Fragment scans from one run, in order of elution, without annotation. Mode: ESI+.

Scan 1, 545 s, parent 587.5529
117.090 21
186.124 8
244.170 7
247.842 5
262.202 5
402.946 5
405.047 5
531.241 10
540.535 5
558.021 5
577.549 4
584.202 5
584.606 7
585.396 4
585.611 7
585.736 4
586.050 25
587.547 100

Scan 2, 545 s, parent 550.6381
161.135 60
191.179 43
241.141 45
241.216 43
247.918 45
291.230 40
297.291 38
298.349 100
312.190 51
355.066 65
372.101 39
434.796 53
504.303 57
529.908 39
530.327 38
536.338 44
547.358 74
548.333 43

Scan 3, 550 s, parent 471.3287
97.100 7
149.132 8
152.047 5
222.898 5
246.914 6
255.115 7
273.064 7
283.120 6
303.832 7
321.323 6
363.147 6
385.150 6
408.253 7
468.334 8
469.158 6
469.231 7
469.323 17
471.332 100

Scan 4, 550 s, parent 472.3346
82.944 60
90.979 76
101.072 74
127.082 98
133.084 100
137.022 62
183.099 62
187.033 62
211.063 60
249.235 67
259.130 74
343.261 60
390.272 86
409.190 71
425.302 79
428.211 79
428.988 62
457.199 67

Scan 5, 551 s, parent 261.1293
111.042 10
111.114 6
126.049 6
174.090 5
176.030 6
191.053 6
198.087 7
219.131 12
228.858 4
245.102 6
259.113 4
261.131 100

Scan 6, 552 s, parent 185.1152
83.083 9
115.060 9
117.974 6
142.086 5
142.122 6
142.157 7
185.115 100

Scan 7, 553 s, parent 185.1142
117.979 6
126.968 3
160.946 6
185.114 100

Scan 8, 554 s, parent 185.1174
81.068 6
116.972 4
117.976 5
118.946 6
125.112 6
126.968 5
143.961 4
162.995 4
167.064 5
185.115 100

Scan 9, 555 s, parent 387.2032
80.948 6
109.103 5
118.029 5
229.068 5
231.068 5
231.212 6
281.051 6
285.098 6
300.268 4
339.209 5
341.197 11
342.195 8
371.214 12
385.179 5
385.256 55
385.296 19
385.341 10
387.201 100

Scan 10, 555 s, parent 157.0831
90.976 7
124.044 9
128.926 5
139.069 7
139.113 11
157.083 100

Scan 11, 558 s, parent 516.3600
90.976 36
113.135 51
116.083 49
181.872 38
181.951 36
190.897 49
233.040 36
273.061 41
305.304 51
355.204 46
363.129 45
395.208 48
425.324 42
469.351 38
513.323 42
513.369 46
514.280 38
516.360 100

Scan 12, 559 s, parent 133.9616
89.062 4
105.851 2
105.955 2
121.965 5
122.966 4
123.963 100
133.960 40

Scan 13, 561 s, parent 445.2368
84.043 6
85.102 8
108.090 10
141.053 6
180.966 8
219.060 8
231.064 6
241.143 10
258.065 7
275.086 6
279.128 7
329.154 6
359.707 8
399.225 7
412.285 8
438.879 8
443.333 44
445.240 100

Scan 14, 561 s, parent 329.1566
84.079 5
90.055 4
109.025 4
162.019 4
162.908 4
188.109 6
221.159 5
225.101 5
255.087 4
268.301 8
283.148 10
284.170 4
292.198 4
293.216 5
295.220 4
327.142 5
327.334 5
329.155 100

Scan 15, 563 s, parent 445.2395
80.946 6
132.040 7
159.121 7
177.163 6
179.142 6
205.110 5
206.089 7
299.143 6
329.117 5
339.182 6
341.193 9
367.057 7
404.973 6
421.347 6
442.184 6
443.299 30
443.339 68
445.243 100

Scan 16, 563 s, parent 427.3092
133.085 59
144.024 68
147.131 78
167.065 59
175.154 100
179.112 56
249.133 59
255.119 63
257.119 61
283.210 93
335.121 78
336.248 66
358.952 66
383.334 59
387.105 63
393.302 61
408.359 59
409.279 71

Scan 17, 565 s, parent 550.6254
157.082 3
167.989 3
179.111 3
200.115 3
213.172 4
298.347 10
317.717 3
326.157 3
353.812 3
356.228 4
509.397 5
531.805 5
533.320 3
547.325 4
547.360 3
547.401 5
548.325 3
550.630 100

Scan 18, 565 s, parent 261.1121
79.054 83
90.978 80
93.072 61
95.045 54
151.029 78
193.073 100
218.156 61
225.116 49
245.093 85

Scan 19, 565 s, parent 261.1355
107.047 78
122.060 100
153.094 88
176.122 72
218.932 59
225.141 63
243.181 88
243.884 56
245.079 66
245.096 81

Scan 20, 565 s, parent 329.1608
106.086 6
135.049 4
135.077 5
135.111 6
147.003 7
179.031 5
215.153 6
220.965 7
250.996 4
262.998 6
282.280 4
283.167 8
287.039 8
310.908 4
327.181 8
327.259 6
327.392 5
329.156 100

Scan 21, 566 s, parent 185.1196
86.094 57
113.982 49
117.979 71
125.095 94
127.078 66
137.969 86
141.958 97
144.971 100
167.108 51

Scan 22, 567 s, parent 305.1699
81.067 17
82.943 11
85.067 22
110.965 18
113.061 15
121.972 17
180.989 16
189.102 18
261.153 11
287.115 14
291.135 15
303.144 100
303.178 13
303.298 32

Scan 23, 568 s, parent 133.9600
121.966 2
122.968 3
123.964 100
124.968 2
133.960 48

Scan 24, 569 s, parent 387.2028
80.948 5
179.103 3
198.185 3
206.043 4
209.225 3
240.961 4
255.059 4
259.191 3
277.216 3
304.969 3
315.199 6
322.317 4
339.345 3
368.964 3
371.227 7
385.171 3
385.255 32
387.200 100

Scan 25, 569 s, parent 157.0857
120.966 4
157.084 100

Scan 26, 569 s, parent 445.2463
107.967 12
139.072 11
147.838 13
166.093 16
183.058 15
185.123 12
205.105 13
275.952 11
299.177 12
397.313 12
399.230 21
400.229 25
400.870 13
426.322 17
442.434 19
443.246 15
443.301 48
443.339 100

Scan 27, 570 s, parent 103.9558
80.934 100

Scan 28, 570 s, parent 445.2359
90.978 4
95.088 5
106.964 4
125.002 4
131.067 4
149.031 4
162.904 4
216.916 5
233.186 5
235.091 4
241.164 4
295.200 4
388.883 4
399.241 5
443.231 7
443.307 14
443.339 33
445.239 100

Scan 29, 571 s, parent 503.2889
107.964 6
119.088 9
121.030 7
133.100 10
168.956 6
171.850 7
200.063 7
230.104 8
311.079 8
335.138 7
399.230 6
447.329 8
447.972 8
457.279 18
458.292 13
501.332 10
501.383 13
503.285 100

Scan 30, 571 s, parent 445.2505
101.099 12
107.963 11
119.938 12
171.032 11
178.861 11
218.090 9
326.291 15
328.199 9
341.196 15
353.230 16
363.312 10
371.217 9
399.235 23
400.989 12
442.329 11
443.220 10
443.334 100
443.398 12

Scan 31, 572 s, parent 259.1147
85.064 7
90.975 19
126.140 12
137.059 13
176.040 8
179.069 11
190.972 8
200.205 6
205.128 10
207.140 8
212.168 9
240.151 11
244.977 7
257.207 9
259.114 100

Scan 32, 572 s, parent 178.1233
119.049 17
150.067 9
159.103 7
161.097 5
163.135 8
178.120 100

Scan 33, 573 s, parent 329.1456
118.963 52
151.973 70
177.114 48
181.066 75
184.976 48
207.114 62
255.082 40
267.046 43
267.115 60
271.185 58
283.176 68
285.828 100
286.979 52
288.130 45
310.304 70
311.317 83
327.141 65
327.257 52

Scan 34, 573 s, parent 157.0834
135.978 11
157.083 100

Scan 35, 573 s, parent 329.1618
116.050 7
121.060 5
123.965 6
124.085 6
128.107 8
128.960 5
154.063 5
181.084 7
190.984 8
232.870 7
233.225 6
275.202 7
282.273 5
283.151 5
300.092 6
312.273 5
327.074 5
329.158 100

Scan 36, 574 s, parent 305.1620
84.046 39
107.967 31
113.057 44
126.942 36
141.128 33
145.904 32
162.996 36
170.053 38
173.095 36
190.901 31
194.114 46
218.884 31
239.120 51
261.081 61
289.130 42
303.078 36
303.103 50
303.134 100

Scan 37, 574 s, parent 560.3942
127.151 52
153.055 41
214.116 52
227.126 36
266.829 42
274.138 45
282.284 76
310.319 41
374.104 67
425.973 42
429.486 41
439.203 38
443.972 38
457.268 47
545.536 41
556.992 41
557.362 100
558.394 88

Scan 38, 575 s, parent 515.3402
125.020 45
175.067 42
184.079 47
217.074 44
277.090 44
411.267 42
422.982 56
429.069 44
440.239 44
442.222 52
474.966 52
489.332 47
504.105 70
512.510 94
513.232 50
513.272 100
513.348 94
513.511 50

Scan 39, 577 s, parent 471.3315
77.047 5
80.951 4
85.100 5
106.947 4
161.120 4
213.048 4
230.225 4
284.828 4
303.144 4
369.042 4
407.240 4
468.216 6
468.274 5
468.373 10
469.203 5
469.279 10
469.354 7
471.329 100

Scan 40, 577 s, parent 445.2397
87.043 6
154.997 6
166.085 5
185.111 7
219.069 5
227.086 5
245.006 6
275.131 6
283.264 5
289.124 6
339.146 5
342.201 10
369.306 6
391.673 7
399.229 18
430.288 6
443.334 47
445.242 100

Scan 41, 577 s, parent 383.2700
127.034 30
145.053 34
167.070 34
171.063 33
218.919 35
222.056 33
233.107 29
317.092 30
323.175 25
326.041 26
338.342 57
341.199 25
365.324 26
367.262 25
381.186 100
381.240 31
381.264 43
381.298 40

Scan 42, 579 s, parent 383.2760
87.044 8
90.978 18
102.065 9
137.057 10
171.142 16
175.135 8
184.941 8
199.122 8
245.114 8
313.191 8
325.125 8
330.213 9
381.156 7
381.188 13
381.225 10
381.250 9
381.331 20
383.274 100

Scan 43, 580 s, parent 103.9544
90.934 65
94.426 100

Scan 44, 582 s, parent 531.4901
117.088 7
119.084 8
147.037 7
159.040 9
205.100 8
239.133 9
263.128 7
264.042 7
271.113 7
295.189 7
343.137 8
408.970 10
469.283 7
485.084 6
527.366 7
528.415 9
529.253 13
531.487 100

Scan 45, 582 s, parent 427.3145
90.977 100
106.087 18
134.981 16
141.022 18
174.948 21
193.120 20
259.121 18
269.019 25
295.121 18
357.023 23
361.084 22
367.070 29
367.162 21
381.250 19
383.235 18
424.092 21
425.221 24
425.376 24

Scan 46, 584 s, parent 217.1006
90.977 56
109.051 65
130.922 37
146.095 56
192.999 100
202.996 42

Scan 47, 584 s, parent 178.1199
119.049 25
132.063 5
150.055 7
171.951 6
178.123 100

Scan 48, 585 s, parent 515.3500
132.985 5
168.193 5
197.065 5
217.089 6
235.063 4
249.075 6
263.165 4
302.804 5
312.130 5
330.151 6
344.118 4
403.225 4
456.015 4
463.420 9
493.806 4
513.263 5
513.350 7
515.355 100

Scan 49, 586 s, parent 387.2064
112.124 18
136.048 11
168.034 15
173.133 11
184.892 13
191.064 10
226.957 13
229.987 13
230.136 12
235.150 11
266.214 10
283.153 24
319.147 10
338.970 10
341.194 12
384.445 11
385.257 100
385.294 77

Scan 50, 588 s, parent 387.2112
133.111 13
177.119 17
179.920 13
193.117 14
230.189 16
244.807 14
250.133 17
261.100 14
284.908 13
304.285 12
338.327 14
341.194 44
371.227 18
385.097 15
385.192 41
385.258 100
385.294 56
385.355 14

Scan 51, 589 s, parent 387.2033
103.965 5
120.934 4
217.047 4
218.980 4
221.042 5
221.073 4
229.063 5
232.963 5
235.188 4
287.155 4
317.979 4
321.117 4
339.047 4
341.190 19
344.236 7
385.254 15
385.298 21
387.201 100

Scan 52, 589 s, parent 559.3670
170.197 32
177.054 26
216.925 35
257.132 31
289.149 27
303.235 27
325.277 34
332.218 28
369.343 28
383.946 28
469.319 33
515.315 100
515.352 51
519.652 27
556.364 49
556.401 42
557.374 35
557.405 53

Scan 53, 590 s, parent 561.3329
161.017 4
221.121 5
257.094 4
261.112 4
282.276 10
293.160 5
310.310 9
387.987 7
390.908 5
393.214 5
470.317 5
515.317 7
536.360 5
544.240 6
559.279 5
559.375 69
559.517 54
561.326 100

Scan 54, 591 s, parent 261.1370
90.975 100
105.070 33
133.104 45
139.079 32
202.079 30
239.897 23
245.097 42
259.117 35

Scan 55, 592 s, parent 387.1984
90.975 3
150.977 2
166.057 4
169.045 3
185.119 2
219.100 3
221.071 3
245.133 2
252.008 3
283.172 5
303.171 3
317.085 4
331.186 3
341.185 5
385.183 3
385.215 8
385.258 26
387.201 100

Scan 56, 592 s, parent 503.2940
122.983 31
140.974 38
165.923 45
213.071 35
213.796 37
235.087 41
291.075 42
333.055 31
336.989 41
346.874 37
437.195 82
437.797 37
438.198 37
457.274 73
458.280 100
467.127 38
501.265 39
501.348 77

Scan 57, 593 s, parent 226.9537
90.976 100
91.116 5
91.978 5
97.103 13
158.932 4
158.963 30
161.024 7
170.960 7
191.144 9
204.996 5

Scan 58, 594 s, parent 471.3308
93.052 3
107.969 5
123.120 4
152.951 3
171.013 4
178.964 3
209.078 3
227.200 5
232.063 3
241.042 3
248.044 5
273.070 4
330.237 3
446.015 4
468.252 4
468.418 11
468.818 4
471.331 100

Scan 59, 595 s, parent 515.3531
125.943 6
174.938 4
178.990 5
203.912 4
216.910 4
231.155 4
256.267 6
276.227 5
284.995 4
341.935 5
354.972 4
468.994 5
473.095 6
508.776 5
512.379 8
513.320 4
513.378 8
515.355 100

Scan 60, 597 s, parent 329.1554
90.978 16
132.985 3
135.083 3
156.096 3
171.065 4
177.004 5
188.010 4
193.129 3
227.163 4
233.147 5
243.045 6
247.241 3
277.101 4
281.887 3
283.153 12
327.046 3
327.218 4
329.154 100

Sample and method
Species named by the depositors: Homo sapiens
Instrument: maXis
Study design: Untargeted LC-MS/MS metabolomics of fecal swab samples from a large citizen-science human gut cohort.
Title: AmericanGut3K dataset
Repository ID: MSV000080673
